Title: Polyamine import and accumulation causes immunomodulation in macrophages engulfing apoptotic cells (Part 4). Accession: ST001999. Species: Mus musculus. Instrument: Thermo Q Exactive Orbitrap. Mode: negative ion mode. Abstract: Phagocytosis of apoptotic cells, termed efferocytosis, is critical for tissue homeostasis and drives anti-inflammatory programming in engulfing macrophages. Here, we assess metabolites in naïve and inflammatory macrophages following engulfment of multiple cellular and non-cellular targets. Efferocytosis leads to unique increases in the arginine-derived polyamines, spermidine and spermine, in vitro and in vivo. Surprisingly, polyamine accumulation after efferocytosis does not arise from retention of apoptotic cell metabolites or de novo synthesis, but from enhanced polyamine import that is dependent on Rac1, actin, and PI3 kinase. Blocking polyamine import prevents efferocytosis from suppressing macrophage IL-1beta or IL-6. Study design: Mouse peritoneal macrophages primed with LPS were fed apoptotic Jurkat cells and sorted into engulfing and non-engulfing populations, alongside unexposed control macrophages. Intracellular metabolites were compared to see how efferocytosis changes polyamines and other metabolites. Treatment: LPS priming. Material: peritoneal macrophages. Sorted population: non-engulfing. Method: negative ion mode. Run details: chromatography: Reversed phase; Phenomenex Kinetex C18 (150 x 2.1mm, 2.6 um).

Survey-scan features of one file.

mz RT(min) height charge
485.003 0.89 3.0e5 -
567.006 0.89 2.6e5 1
276.991 0.93 7.1e5 -
194.988 0.93 3.3e5 1
141.015 0.97 1.7e7 -
116.927 0.97 2.2e6 -
83.024 0.99 2.1e6 -
112.984 1.01 3.5e6 -
83.024 1.01 2.4e6 -
96.968 1.01 8.5e5 -
109.039 1.01 7.5e5 -
68.013 1.01 6.5e5 -
84.989 1.01 6.5e5 -
86.023 1.01 6.2e5 -
102.955 1.01 4.5e5 -
166.993 1.01 3.7e5 -
92.024 1.02 3.0e5 -
83.023 1.06 2.1e6 -
103.013 1.08 1.3e6 -
83.024 1.12 2.0e6 -
103.013 1.13 1.3e6 -
112.984 1.13 2.8e6 -
83.023 1.13 2.4e6 -
218.949 1.13 3.0e5 -
152.977 1.13 2.6e5 -
141.015 1.23 5.3e6 -
83.023 1.23 2.3e6 -
72.008 1.23 4.3e5 -
112.984 1.26 2.5e6 -
83.024 1.29 2.0e6 -
112.984 1.31 2.3e6 -
83.023 1.31 2.1e6 -
84.989 1.31 5.7e5 -
83.023 1.36 1.9e6 -
83.023 1.38 2.0e6 -
83.023 1.39 2.2e6 -
83.023 1.42 2.1e6 -
103.013 1.43 1.5e6 -
112.984 1.48 2.1e6 -
83.023 1.54 2.0e6 -
134.893 1.55 2.9e5 -
72.008 1.56 4.0e5 -
94.979 1.56 3.8e5 -
112.984 1.60 2.1e6 -
74.023 1.62 5.6e5 1
86.023 1.64 6.5e5 -
68.013 1.64 5.7e5 -
98.023 1.64 4.9e5 -
113.034 1.64 2.9e5 -
75.007 1.67 3.8e5 -
115.050 1.67 3.7e5 -
85.003 1.67 2.7e5 -
141.015 1.70 5.7e6 -
68.013 1.70 6.4e5 -
134.046 1.70 2.8e5 -
130.991 1.71 3.7e5 -
106.040 1.72 2.3e6 -
115.075 1.72 9.2e5 1
207.011 1.72 7.9e5 -
187.006 1.72 5.7e5 -
112.984 1.72 4.2e6 1
149.060 1.72 7.3e5 -
141.016 1.73 6.9e6 1
127.000 1.73 4.1e6 -
83.023 1.73 3.1e6 -
171.102 1.73 4.3e5 1
244.985 1.73 4.0e5 -
228.160 1.74 7.6e5 -
248.079 1.75 1.7e6 2
106.040 1.77 3.4e6 -
72.008 1.77 6.3e5 -
448.306 1.77 2.5e5 1
362.969 1.77 3.4e5 -
242.176 1.78 4.1e6 1
112.984 1.79 4.7e6 -
86.023 1.79 7.4e5 1
99.018 1.79 5.4e5 -
239.077 1.80 9.0e6 1
299.098 1.80 5.5e6 1
103.013 1.80 2.4e6 1
109.039 1.80 1.6e6 1
129.054 1.80 8.3e5 -
299.044 1.80 7.2e5 -
124.050 1.80 6.8e5 1
82.039 1.80 5.3e5 -
91.029 1.80 5.0e5 1
412.966 1.80 3.7e5 1
114.935 1.80 3.1e5 -
221.067 1.80 2.5e5 -
106.040 1.80 3.6e6 -
161.099 1.80 5.4e5 1
123.055 1.80 3.9e5 -
285.083 1.81 4.6e6 1
121.028 1.81 1.0e6 1
275.054 1.81 3.4e5 -
116.034 1.81 2.6e5 -
129.091 1.82 8.6e5 1
141.016 1.83 4.6e6 -
240.077 1.83 6.4e5 -
97.039 1.84 9.8e5 1
82.028 1.84 4.2e5 1
124.050 1.85 6.2e5 -
297.152 1.85 6.6e6 1
265.148 1.85 2.3e6 1
293.176 1.87 1.0e6 1
83.023 1.88 4.2e6 -
106.040 1.88 3.9e6 -
125.023 1.88 7.8e5 1
169.049 1.88 7.6e5 1
115.039 1.88 6.5e5 -
87.007 1.88 6.5e5 -
379.156 1.88 4.1e5 1
124.015 1.88 3.4e5 -
311.168 1.88 2.2e7 1
221.121 1.88 6.8e6 1
116.927 1.88 5.3e6 -
207.105 1.88 1.3e6 1
153.054 1.88 9.5e5 1
109.028 1.88 6.2e5 1
117.927 1.88 5.9e5 1
309.174 1.88 3.5e5 1
123.901 1.88 2.7e5 -
247.082 1.88 2.6e5 1
108.020 1.88 2.5e5 -
119.033 1.90 2.7e5 -
393.171 1.90 2.5e5 1
325.184 1.91 1.8e7 1
134.893 1.92 9.9e5 -
305.215 1.92 8.1e5 1
211.094 1.92 4.9e5 1
72.008 1.92 4.4e5 -
225.110 1.92 4.0e5 1
143.106 1.93 7.3e7 1
136.890 1.93 3.1e5 -
339.199 1.93 1.3e7 1
83.023 1.95 2.5e6 -
83.023 1.97 2.5e6 -
351.202 1.98 3.4e5 1
83.023 1.99 2.3e6 -
106.039 2.01 4.4e6 -
365.218 2.01 2.7e5 1
389.309 2.01 1.7e6 1
239.059 2.01 7.5e5 -
375.293 2.02 8.1e5 1
83.024 2.03 2.0e6 -
157.122 2.04 3.1e6 1
134.893 2.05 5.2e5 -
106.039 2.12 4.1e6 -
83.023 2.12 1.3e6 -
106.039 2.18 7.6e6 1
107.035 2.19 1.4e6 -
83.023 2.21 2.7e6 -
83.023 2.22 3.1e6 -
107.035 2.22 2.0e6 -
106.039 2.23 1.2e7 1
83.023 2.25 3.7e6 -
145.051 2.29 1.1e6 -
107.043 2.30 1.0e6 1
145.051 2.34 1.1e6 -
83.023 2.35 3.8e6 -
99.018 2.36 4.8e5 -
118.040 2.37 6.0e5 -
117.927 2.37 5.5e5 -
134.035 2.38 5.4e5 -
106.039 2.39 1.9e7 1
107.035 2.39 3.6e6 -
116.927 2.40 5.2e6 -
83.023 2.40 4.4e6 -
145.051 2.40 1.1e6 -
65.013 2.40 4.3e5 -
145.051 2.43 1.2e6 -
130.040 2.43 6.8e5 -
117.927 2.43 6.1e5 -
118.040 2.43 5.9e5 -
83.023 2.44 4.7e6 -
107.035 2.44 3.7e6 -
107.043 2.44 1.2e6 -
134.035 2.45 5.6e5 -
65.013 2.45 4.3e5 -
108.019 2.45 4.3e5 -
106.039 2.49 1.9e7 -
83.023 2.49 4.2e6 -
107.035 2.52 3.4e6 -
83.024 2.53 3.7e6 -
107.035 2.54 3.3e6 1
145.051 2.54 1.1e6 -
227.201 2.56 3.8e5 1
107.035 2.59 3.3e6 -
106.039 2.60 1.7e7 -
118.040 2.63 6.2e5 -
108.019 2.63 3.9e5 -
106.039 2.63 1.9e7 1
107.035 2.63 3.5e6 -
145.051 2.63 1.1e6 -
124.050 2.64 5.1e5 -
65.013 2.64 4.3e5 -
83.023 2.65 4.4e6 -
279.232 2.65 9.2e5 1
107.035 2.67 2.6e6 -
118.040 2.67 5.7e5 -
